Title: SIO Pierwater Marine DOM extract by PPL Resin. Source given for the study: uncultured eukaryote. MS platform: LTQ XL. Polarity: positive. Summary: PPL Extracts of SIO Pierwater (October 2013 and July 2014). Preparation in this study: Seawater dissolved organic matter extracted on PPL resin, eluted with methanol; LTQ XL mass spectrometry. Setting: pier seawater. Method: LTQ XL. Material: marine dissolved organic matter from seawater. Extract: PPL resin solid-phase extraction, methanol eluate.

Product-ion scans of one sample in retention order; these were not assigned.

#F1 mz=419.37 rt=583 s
331.3142 7
343.2222 8
345.2281 13
357.3137 12
359.1934 23
369.2613 6
373.2773 9
375.2798 30
383.2484 12
387.2423 100
388.3253 16
389.3262 7
401.2381 64
402.3158 19

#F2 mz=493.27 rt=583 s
375.3092 6
389.3567 8
405.2763 14
417.2846 8
419.3217 19
431.2756 17
433.3244 34
443.2258 9
447.3977 6
449.2337 37
457.3167 6
461.2946 100
463.3396 7
475.2879 64

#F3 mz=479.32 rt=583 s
321.3223 6
351.2182 8
391.3841 10
403.3475 11
405.2794 15
417.2123 14
419.1799 35
429.2431 6
433.3590 7
435.2718 35
447.2750 100
451.1373 9
461.2896 62
462.3297 6

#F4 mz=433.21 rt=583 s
345.2499 11
357.2983 11
359.3638 8
371.3078 11
373.2114 21
387.0000 8
389.2498 41
401.1358 100
402.3333 14
403.3189 6
405.3447 11
415.1109 55
416.1668 6
417.2791 8

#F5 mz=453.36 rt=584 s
322.3652 13
325.3216 10
340.3237 8
365.3069 9
379.1829 26
391.2484 14
393.1772 41
394.1829 10
409.1113 24
417.3844 9
421.1866 100
422.2534 24
435.3423 92
436.3654 17

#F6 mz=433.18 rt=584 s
345.2401 11
359.2571 15
369.3321 7
371.2149 14
373.3561 25
387.3163 10
389.2075 35
397.4295 7
401.1750 100
402.3222 8
405.2945 7
414.3523 7
415.2644 71
416.3856 7

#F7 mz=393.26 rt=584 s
289.1987 7
305.3134 9
319.2042 12
331.3525 12
333.2664 32
334.2675 7
347.2309 9
349.3030 18
350.3933 7
361.2835 100
362.2622 40
375.2941 75
376.3031 31
379.2578 7

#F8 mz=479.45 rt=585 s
377.2308 6
391.3479 8
403.2739 7
405.2002 14
417.2701 17
419.2549 24
420.3272 6
429.3438 6
435.3946 24
443.4029 8
447.2572 100
448.3145 8
461.2473 58
462.3790 7

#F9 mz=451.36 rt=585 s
363.2447 11
375.2812 9
377.2426 26
389.3538 15
390.1831 9
391.3105 45
392.3754 13
401.3511 8
407.2677 36
415.2884 9
419.2154 100
420.2715 33
433.2246 62
434.3304 22

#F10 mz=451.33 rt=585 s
323.2950 7
347.2687 8
363.2961 11
375.3563 7
377.2891 19
389.3803 15
391.2870 38
405.3194 8
407.2818 34
415.3415 7
418.5021 13
419.2681 100
432.4711 9
433.3090 67

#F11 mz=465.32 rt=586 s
337.2200 7
377.3583 9
389.3651 9
391.3102 25
403.2433 15
405.3401 34
407.3483 6
419.3117 8
421.2917 36
429.3346 9
433.2715 100
435.3216 6
437.3384 7
447.2964 63

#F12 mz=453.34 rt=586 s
322.2123 14
365.2790 5
379.3112 10
391.4836 7
393.1409 21
394.2486 5
403.2352 5
409.3744 11
417.2634 6
421.2571 54
422.2013 17
425.2953 6
435.3269 100
436.3116 14

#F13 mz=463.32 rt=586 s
331.1934 6
359.3803 6
361.2167 6
373.2309 9
375.3171 10
387.2172 9
389.3413 16
401.2589 17
403.2947 29
419.2271 38
427.2473 6
431.2871 100
433.2530 9
445.2559 70

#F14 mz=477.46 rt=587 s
349.2440 7
389.3326 12
401.3150 7
403.3054 11
415.2466 15
417.2233 31
431.2412 8
433.3148 37
441.3061 12
445.2482 100
446.2556 11
449.3822 8
459.3169 63
460.3619 9

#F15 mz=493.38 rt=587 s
365.2483 6
375.2513 5
389.2601 9
391.2466 5
405.3218 6
417.3448 9
419.3153 18
431.3513 11
433.2483 34
449.3887 28
457.3242 9
461.2721 100
463.3532 5
475.2331 67

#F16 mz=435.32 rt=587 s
331.2469 13
347.2560 10
361.2405 22
362.2519 12
373.3434 10
375.1985 36
376.1915 15
391.2238 37
392.3885 9
399.2238 13
403.2063 100
404.1564 41
417.3075 75
418.3031 33

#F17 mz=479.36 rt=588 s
351.3333 6
375.3204 5
391.2966 10
403.1715 8
405.3293 16
417.2822 13
419.2699 32
429.3429 5
433.3661 5
435.3413 25
443.2530 6
447.2703 100
449.3321 6
461.2384 58

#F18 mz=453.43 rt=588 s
322.3982 18
365.2386 8
377.1326 8
379.3283 27
391.3749 10
393.2144 32
409.3974 16
417.2866 8
421.2577 100
422.2760 17
423.3404 7
425.3274 9
435.3075 95
436.3604 17

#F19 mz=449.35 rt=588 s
321.2358 7
345.2975 9
361.3403 9
373.2975 11
375.2047 23
387.2993 12
389.3167 32
405.3692 41
413.3704 9
417.2556 100
418.3401 8
419.3980 7
431.3030 57
432.3860 8

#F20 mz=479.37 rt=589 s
351.3959 7
375.2705 8
391.2079 13
403.2688 11
405.3204 18
417.2729 16
419.2150 25
433.2472 8
435.3398 31
447.2894 100
448.3804 8
449.3796 8
461.3144 70
462.3579 6

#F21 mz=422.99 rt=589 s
349.3336 11
360.3368 7
361.3457 9
362.2404 19
363.2221 27
372.1114 9
378.2633 14
379.2206 20
386.3849 10
387.3266 9
390.2720 100
391.1992 61
404.2525 66
405.3164 54

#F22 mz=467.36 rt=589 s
321.3209 6
365.3265 6
379.3579 9
391.3694 7
393.3303 24
405.2747 14
407.3644 32
417.4187 7
421.3037 6
423.3294 27
431.2951 11
435.2692 100
437.3628 6
449.3512 65

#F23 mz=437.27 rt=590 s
349.2847 9
363.2899 14
375.3074 15
377.3205 32
387.3058 10
391.2580 8
393.3008 29
401.2576 7
405.2275 100
406.2750 13
407.3976 8
409.3858 8
419.2529 76
420.2693 11

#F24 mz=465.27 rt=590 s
337.3190 6
361.2752 8
377.2296 8
389.2914 9
391.2658 18
403.2429 16
405.2373 30
415.3185 6
419.4247 7
421.2987 30
429.2595 6
433.2794 100
437.3942 7
447.2691 61

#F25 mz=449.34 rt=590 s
373.1655 10
375.3643 18
376.2953 11
387.3210 13
388.4721 9
389.3285 28
405.1950 44
406.2794 10
417.2292 100
418.2360 26
419.4053 9
421.3329 15
431.2444 68
432.2553 32

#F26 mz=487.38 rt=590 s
373.4496 9
399.2493 10
411.2665 9
413.2770 16
425.3904 11
427.1720 31
443.2902 35
449.3428 8
451.2511 13
455.2328 100
456.3700 9
459.3002 8
469.2588 72
470.3393 11

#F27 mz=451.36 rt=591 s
347.2480 8
363.2988 9
375.2856 9
377.2889 25
389.3370 20
391.2719 30
392.2870 17
407.3723 22
408.3551 9
419.2272 100
420.2254 52
433.3528 65
434.3233 30
435.4394 11

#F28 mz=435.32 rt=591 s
209.2491 9
322.3791 27
331.2843 10
361.3321 22
373.3357 19
375.2466 43
389.2635 12
391.3757 36
403.2171 100
404.2350 10
405.3162 9
407.2550 14
417.2865 83
418.3699 19

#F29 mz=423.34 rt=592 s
319.1963 14
335.1845 9
347.1777 13
349.3271 23
361.2375 16
363.2823 40
377.3206 13
379.3338 27
391.2729 100
392.3267 7
393.3728 11
395.2372 10
405.2240 82
406.3298 17

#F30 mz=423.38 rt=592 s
279.1754 6
319.3748 7
347.2581 6
349.1875 19
359.2024 8
361.2617 11
363.2361 37
364.2938 7
373.3124 9
379.1071 31
391.2074 100
392.1873 11
405.2358 71
406.4484 10

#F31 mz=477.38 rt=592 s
373.2628 7
389.2841 10
401.3186 7
403.2854 21
415.3275 18
417.2299 32
419.1966 7
427.3058 7
431.3409 7
433.3005 48
441.2853 10
445.2592 100
447.4489 9
459.3024 75

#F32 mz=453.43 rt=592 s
322.3064 15
365.2795 4
379.2327 6
389.1696 4
391.3069 5
393.2625 13
403.3123 4
409.3220 11
417.3147 5
421.2843 49
422.2271 7
435.3815 100
436.3160 6

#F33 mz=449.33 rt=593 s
375.2952 15
376.3930 10
387.3362 19
389.1714 37
390.3545 13
403.2010 9
404.2718 9
405.2657 30
406.2779 9
417.2141 100
418.3260 37
421.3178 13
431.2484 66
432.3711 26

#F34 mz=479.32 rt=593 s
347.1497 6
375.2057 8
377.2921 7
391.2882 12
403.3401 11
405.2849 28
417.3478 20
419.2313 35
435.3137 33
443.2523 9
447.3070 100
449.4135 8
451.2584 7
461.3019 71

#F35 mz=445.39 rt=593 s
297.1549 9
301.1539 12
357.3073 9
371.3653 12
383.2945 14
385.1927 29
399.2652 10
401.2439 45
409.2968 14
413.2060 100
414.2751 7
417.3009 9
427.2206 71
428.3571 16

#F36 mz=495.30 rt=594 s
367.3716 5
391.4226 6
393.2743 5
407.3194 10
419.3530 6
421.2685 17
433.3342 16
435.3752 31
449.3269 7
451.2879 27
459.3070 10
463.3081 100
465.3105 8
477.2829 59

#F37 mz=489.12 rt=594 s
401.2978 12
413.3604 9
415.2582 17
427.3518 17
429.2582 27
431.2346 9
444.4313 14
445.3535 40
453.4643 18
456.2755 50
457.2484 100
459.3579 9
470.3221 31
471.2859 74

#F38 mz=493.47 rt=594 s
389.2430 6
405.2906 9
417.2558 9
419.2098 12
431.3751 16
433.2109 29
447.3564 8
449.2389 29
457.2928 8
461.2633 100
462.3371 10
465.3862 6
475.3078 47
476.3583 9

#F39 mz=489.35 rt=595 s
401.2743 9
413.2590 7
415.0876 19
427.3165 13
429.2438 33
445.3537 34
446.3135 11
453.3660 13
457.2962 100
458.3904 13
459.3541 8
461.2598 11
471.2992 80
472.3694 13

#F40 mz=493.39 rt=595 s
347.3543 6
389.3070 6
405.4049 9
417.3950 8
419.1743 22
431.2783 14
433.2524 33
447.3265 6
449.2666 33
457.3396 11
461.2708 100
463.3244 6
465.2754 7
475.3136 75

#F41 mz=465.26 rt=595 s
361.3154 10
363.2870 6
377.3650 10
389.2552 11
391.1609 19
403.2982 12
405.3174 34
415.2870 6
421.2650 35
429.4113 7
433.2610 100
435.3960 6
437.4207 6
447.2997 60

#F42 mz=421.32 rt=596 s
293.2280 8
345.3434 9
347.3571 15
359.2373 10
361.2832 25
371.2256 9
375.2374 12
377.3709 30
385.3083 8
389.2035 100
390.2915 19
393.2110 10
403.2389 79
404.3016 16

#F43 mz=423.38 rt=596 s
319.3070 10
335.2494 11
347.1754 9
349.2907 14
361.2807 8
363.2373 41
364.3144 19
379.2834 25
380.2683 10
391.2175 100
392.1991 36
395.3402 9
405.2348 51
406.3850 33

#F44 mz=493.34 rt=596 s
365.2527 6
389.2805 6
391.2423 7
405.2792 8
417.3818 6
419.3269 16
431.3013 16
433.2453 33
449.2780 32
457.4218 5
461.2288 100
463.3301 7
465.2731 6
475.2752 61

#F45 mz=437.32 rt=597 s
333.3131 7
349.2484 8
361.3531 7
363.2875 15
375.3348 13
377.1920 34
391.3258 6
393.2900 31
401.2899 8
404.4318 12
405.2203 100
407.2739 6
418.3078 10
419.2688 65

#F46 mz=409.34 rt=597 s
321.3094 14
334.7136 9
335.3577 21
347.3470 15
349.2628 45
350.2559 17
359.2767 9
363.2394 11
365.3076 22
366.3456 9
377.2053 100
378.1941 25
391.1936 62
392.2371 23

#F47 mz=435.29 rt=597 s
307.2622 11
347.2264 12
359.2518 11
361.1926 13
373.2095 14
375.2250 33
376.3050 9
389.1800 9
391.2624 39
392.2543 13
403.2830 100
404.3331 28
417.2686 73
418.2177 16

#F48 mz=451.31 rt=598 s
323.3348 8
363.2571 11
375.2842 9
377.3320 16
389.2193 12
391.2608 30
401.3057 8
407.3826 26
415.2434 8
419.2024 100
420.2660 10
421.3263 8
433.2770 67
434.2879 11

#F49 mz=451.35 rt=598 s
363.2686 8
377.2987 20
389.2337 14
391.2794 33
392.3203 8
401.2481 6
405.2893 7
406.7458 8
407.4442 25
408.3270 6
419.2079 100
420.2281 21
433.2862 56
434.4055 18

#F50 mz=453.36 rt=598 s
322.3278 9
365.2244 7
379.2649 18
380.3315 6
393.2297 28
394.3562 13
407.1966 6
409.2932 14
410.3181 9
417.4125 8
421.3516 61
422.2852 10
435.3863 100
436.4035 21

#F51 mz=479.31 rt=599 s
333.3304 7
375.4092 6
377.3548 6
391.3815 9
403.3501 8
405.2903 12
417.3858 16
419.3548 26
435.3973 36
443.3277 8
447.2506 100
449.3061 7
461.2747 58
462.3036 6

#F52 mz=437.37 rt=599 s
333.2931 6
349.3022 10
363.3867 15
375.2381 13
377.2555 26
387.2269 6
391.2546 9
393.2748 38
401.3169 7
405.3126 100
406.2892 10
407.3511 7
419.2790 63
420.4062 12

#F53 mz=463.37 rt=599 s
335.3173 8
359.3040 7
361.1701 7
375.2242 13
387.2390 9
389.3092 24
401.2938 20
403.2901 34
413.4230 7
419.2959 39
427.2683 7
431.2403 100
435.3657 8
445.2438 76

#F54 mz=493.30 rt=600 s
365.2004 6
389.3253 10
391.4101 8
405.2699 10
417.3126 12
419.2441 23
431.3667 18
433.2488 36
443.3079 6
447.4294 7
449.3176 41
457.3635 9
461.3094 100
475.3263 69

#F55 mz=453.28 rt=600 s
322.4008 20
349.3477 5
365.3493 7
377.1195 6
379.2182 13
391.3798 4
393.1230 16
394.2302 6
409.3590 9
421.2433 51
422.3002 14
425.2876 4
435.3799 100
436.2890 12

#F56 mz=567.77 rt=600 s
421.2852 6
463.1846 7
479.4297 10
491.4646 7
493.2737 22
505.3359 12
507.3344 29
517.2667 8
523.3815 24
531.3913 9
535.2894 100
536.3450 16
549.3526 71
550.2543 12

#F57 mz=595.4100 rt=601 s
463.3183 6
467.4070 10
491.4182 8
493.4470 6
507.3674 8
519.4457 10
521.3766 22
533.4828 12
535.3082 33
551.3953 27
559.3105 7
563.3301 100
564.3102 11
577.3148 63

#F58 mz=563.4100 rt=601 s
435.4086 8
459.3449 7
475.4344 12
487.3648 10
489.4033 23
501.3115 18
503.3447 24
517.4247 7
519.3899 37
527.3739 11
531.3393 100
532.3791 9
545.3181 73
546.3566 9

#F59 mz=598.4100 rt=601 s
322.3405 11
435.5032 9
467.5167 9
468.5614 10
485.4869 100
524.3488 9
538.3045 11
539.3859 9
554.3641 13
562.3671 8
566.3486 57
567.4707 12
580.4868 71
581.4954 19

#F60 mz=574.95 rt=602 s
427.3643 15
431.2996 11
447.3688 13
501.3300 14
513.3270 18
515.2957 23
525.2910 10
530.3542 22
531.3716 45
539.3438 13
542.3099 75
543.3682 100
556.3281 62
557.3394 76

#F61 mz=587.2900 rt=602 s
469.4369 9
497.4155 11
499.4728 11
511.3625 9
513.5453 19
525.4190 20
527.4739 36
537.3454 9
543.3826 58
551.4017 16
555.3372 100
556.3228 9
569.2784 67
570.4706 20

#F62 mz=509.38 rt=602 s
381.3362 7
405.3517 9
421.2850 10
433.2490 10
435.3193 19
447.3469 13
449.3005 32
465.3038 26
473.4002 10
477.2637 100
479.3492 6
481.1479 6
491.2516 60
492.2819 7

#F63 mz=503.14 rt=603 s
427.2800 15
428.2920 16
429.3174 19
441.2479 17
442.2650 12
443.3004 37
458.3759 29
459.3742 47
467.2492 12
470.3169 94
471.3709 100
475.3577 12
484.3529 57
485.3266 63

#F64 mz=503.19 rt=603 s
375.3965 14
401.3526 9
415.3449 10
429.3259 25
441.2872 12
443.3076 27
453.2003 9
457.3336 10
459.3199 56
467.2947 16
470.5300 55
471.3259 100
484.5134 39
485.3316 78

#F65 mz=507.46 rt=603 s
379.3557 7
403.3951 8
419.2762 10
431.2495 7
433.3425 18
445.2765 18
447.1924 29
457.3062 7
461.3626 6
463.2363 39
475.2545 100
477.2516 7
479.3187 6
489.2454 58

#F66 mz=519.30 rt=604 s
415.3089 10
417.3005 8
431.3211 11
443.1431 14
445.2772 31
457.4224 22
459.2719 44
473.3986 8
475.3021 52
483.3320 14
487.2927 100
489.2983 8
491.4347 11
501.3122 80

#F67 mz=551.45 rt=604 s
423.3262 7
463.3109 10
475.3345 8
477.3120 16
487.2823 7
489.3678 16
491.2845 32
507.3909 29
515.2318 9
519.3389 100
520.2732 7
521.3555 7
533.3313 61
534.4313 7

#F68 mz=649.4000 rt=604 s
521.3804 13
561.2419 10
575.4103 13
587.4552 13
589.4366 19
599.3011 8
605.2841 38
613.2034 15
616.5696 27
617.3884 100
618.3320 14
630.7139 21
631.3917 55
632.3806 11

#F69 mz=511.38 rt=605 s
383.3066 7
407.2391 8
423.3414 8
435.3167 6
437.2878 21
447.4106 5
449.4279 9
451.2210 32
467.4024 19
475.2588 14
479.2608 100
481.4022 5
492.4270 7
493.3643 55

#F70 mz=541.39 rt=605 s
423.3135 6
437.2343 7
453.2818 11
465.3074 6
467.3141 31
479.3298 9
481.3988 46
497.3661 31
505.3077 11
509.3116 100
510.4083 12
513.2431 7
523.3006 69
524.3024 9

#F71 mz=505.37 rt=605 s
401.2787 6
403.3632 8
417.1805 11
429.3769 10
431.3271 17
443.3383 17
445.2169 24
459.2489 6
461.4001 43
469.2718 11
473.3044 100
474.2743 7
475.3584 9
487.2879 67

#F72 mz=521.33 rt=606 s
393.3499 7
417.3307 5
433.3455 9
445.2647 10
447.3383 17
459.3258 16
461.3134 26
476.3586 6
477.3127 33
485.3316 7
488.3498 20
489.2691 100
502.3506 15
503.3276 60

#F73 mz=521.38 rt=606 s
393.3461 9
417.3032 6
433.3174 11
445.3481 6
447.2873 16
459.3918 16
461.2805 26
471.2809 8
477.3239 32
485.2766 9
489.2997 100
490.3575 8
503.2803 63
504.3762 6

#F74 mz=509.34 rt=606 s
377.2349 6
391.3693 6
405.3234 9
407.3166 7
421.3691 9
435.2769 22
447.3094 17
449.3008 33
465.2268 31
473.3178 11
477.2791 100
479.2917 10
490.7448 10
491.3864 48

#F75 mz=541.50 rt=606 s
451.3843 8
453.3655 8
467.3414 30
477.3457 9
479.3799 12
481.2707 42
497.4639 27
498.3854 8
505.3406 18
509.3409 100
510.3450 12
511.3260 8
523.3170 56
524.3928 17

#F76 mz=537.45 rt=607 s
409.2656 6
433.3296 8
435.2585 8
449.2751 13
461.2440 8
463.2507 20
475.3076 15
477.3623 32
493.2690 26
501.3804 7
505.2670 100
507.3930 8
519.2899 56
520.2905 6

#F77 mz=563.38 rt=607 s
435.3583 7
475.4321 6
487.3057 11
489.3154 16
501.3803 17
503.4034 29
505.4525 5
519.3694 31
527.4130 8
531.2990 100
533.4563 7
544.7620 9
545.3646 56
546.3205 6

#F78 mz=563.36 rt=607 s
435.3118 10
475.2670 12
487.2861 13
489.3548 18
501.4119 17
503.3081 32
505.4059 6
513.2354 8
519.3429 37
531.2956 100
533.4728 10
535.3432 10
544.6946 6
545.3669 51

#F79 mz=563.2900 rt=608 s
435.4476 9
475.3985 12
487.3904 9
489.3312 26
501.2578 22
503.3854 36
505.4551 8
519.2568 51
527.3966 12
530.5775 33
531.4185 100
533.3026 10
544.6512 32
545.3651 69

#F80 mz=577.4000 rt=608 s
449.4028 7
473.3888 10
489.4453 9
501.2560 10
503.4088 17
515.3885 16
517.3412 26
527.3420 8
533.3260 37
541.2405 7
545.2699 100
546.3427 7
547.4118 7
559.3364 62

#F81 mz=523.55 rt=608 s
419.4005 5
435.4338 10
447.2991 7
449.3589 14
459.3125 6
461.2610 17
463.3025 22
464.3727 8
479.3088 23
487.3049 10
491.2313 100
492.3928 17
505.2847 65
506.2972 11

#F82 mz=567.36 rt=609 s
435.3245 23
439.2158 8
479.3997 8
491.3766 9
493.3391 16
505.3060 13
507.4341 29
523.3199 27
531.3978 11
535.2624 100
536.3232 8
548.6193 51
549.4060 64
550.2842 7

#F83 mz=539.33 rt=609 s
411.3541 9
435.3065 8
449.3837 7
451.4036 10
463.3971 9
465.3912 24
477.3434 14
479.3369 35
493.2440 7
495.2897 26
503.2789 12
507.2028 100
520.6844 15
521.3770 49

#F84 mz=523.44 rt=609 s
419.2701 8
433.4137 6
435.3833 10
447.2407 8
449.1915 19
461.2692 18
463.3572 28
473.3492 6
479.2493 33
487.3991 10
491.2756 100
492.3619 8
505.3563 59
506.3340 7

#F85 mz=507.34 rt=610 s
379.2917 8
419.4030 9
431.2032 10
433.2910 17
443.2941 8
445.3744 17
447.3246 20
448.3154 10
463.3256 35
471.3554 8
475.1745 100
476.2298 25
489.2599 74
490.3337 16

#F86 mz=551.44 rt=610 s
447.3964 9
463.3806 11
475.3146 9
477.4020 24
489.3658 15
491.3278 51
501.2202 8
507.3211 34
515.3239 12
519.2866 100
520.3834 7
521.3582 8
533.3036 72
534.2517 9

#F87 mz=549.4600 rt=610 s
417.3899 7
421.3510 6
447.2663 7
461.3256 8
473.4077 11
475.3207 17
487.3804 16
489.3524 28
505.3372 40
513.4313 8
517.3028 100
518.3201 13
519.3981 7
531.3250 66

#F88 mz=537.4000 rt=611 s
449.3201 10
461.2858 10
463.3553 19
473.2772 8
475.3477 19
477.2812 27
478.3477 9
493.3890 34
501.4240 11
504.5253 9
505.2455 100
506.2895 31
519.2498 65
520.3959 14

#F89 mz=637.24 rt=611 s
509.4515 9
549.3972 8
561.2953 9
563.4434 13
575.3766 12
576.5135 8
577.3858 20
592.3441 8
593.4222 30
601.3411 15
604.3369 36
605.3326 100
618.3983 26
619.3510 58

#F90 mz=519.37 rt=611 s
391.1848 10
431.4432 9
443.2270 11
445.3430 15
457.2344 17
459.2947 25
473.2907 8
475.2914 42
483.2799 9
486.5894 12
487.2712 100
500.3303 8
501.3127 70
502.4053 8

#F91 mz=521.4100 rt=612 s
417.3041 8
433.2541 10
445.3835 10
447.2783 20
459.2979 20
461.3120 31
477.3939 43
485.3787 10
488.6841 7
489.3117 100
491.3735 8
493.3104 7
503.3195 66
504.2300 7
